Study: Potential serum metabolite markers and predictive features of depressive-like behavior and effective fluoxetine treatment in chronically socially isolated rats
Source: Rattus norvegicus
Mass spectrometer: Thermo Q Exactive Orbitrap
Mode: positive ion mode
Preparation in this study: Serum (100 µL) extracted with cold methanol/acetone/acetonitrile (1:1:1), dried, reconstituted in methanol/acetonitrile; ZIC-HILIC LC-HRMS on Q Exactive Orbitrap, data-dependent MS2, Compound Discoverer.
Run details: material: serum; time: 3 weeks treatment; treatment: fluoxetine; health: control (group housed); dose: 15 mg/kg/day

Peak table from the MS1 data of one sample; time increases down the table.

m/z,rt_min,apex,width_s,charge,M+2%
413.265,20.48,5.6e4,92,-,-
388.341,20.48,4.1e4,336,-,-
221.092,20.48,3.1e4,218,-,-
238.082,20.48,2.6e4,46,-,-
406.328,20.48,2.6e4,23,-,-
238.118,20.48,2.1e4,66,-,-
242.925,20.48,1.9e4,33,-,-
189.080,20.48,1.9e4,108,-,-
133.063,20.48,1.9e4,43,-,-
118.086,20.53,1.4e6,59,-,-
141.113,20.53,2.7e5,16,-,-
96.044,20.53,1.6e5,564,-,-
124.058,20.53,5.7e4,554,-,-
230.211,20.53,4.3e4,379,-,-
91.095,20.53,3.6e4,738,-,-
213.159,20.53,2.9e4,200,-,-
256.175,20.53,2.8e4,161,-,-
84.061,20.53,2.0e4,26,-,-
145.049,20.53,1.9e4,89,-,-
167.020,20.59,3.4e4,39,-,-
177.046,20.59,2.0e4,82,-,-
167.998,20.64,2.1e4,23,-,-
83.043,20.64,1.9e4,82,-,-
264.960,20.75,3.1e4,141,-,-
123.091,20.75,2.7e4,36,-,-
145.097,20.75,2.3e4,359,-,-
132.102,20.81,7.1e5,85,-,-
64.016,20.81,7.0e5,23,-,-
121.072,20.81,1.9e4,36,-,-
74.060,20.86,4.8e5,138,-,-
141.113,20.86,2.8e5,23,-,-
104.070,20.86,2.3e5,20,-,-
238.081,20.86,2.3e4,85,-,-
128.143,20.86,1.9e4,165,-,-
197.128,20.86,1.8e4,49,-,-
218.161,20.97,3.2e4,13,-,-
134.071,20.97,2.4e4,419,-,-
246.133,20.97,1.8e4,102,-,-
146.165,21.08,4.2e5,72,-,-
153.102,21.08,1.9e4,128,-,-
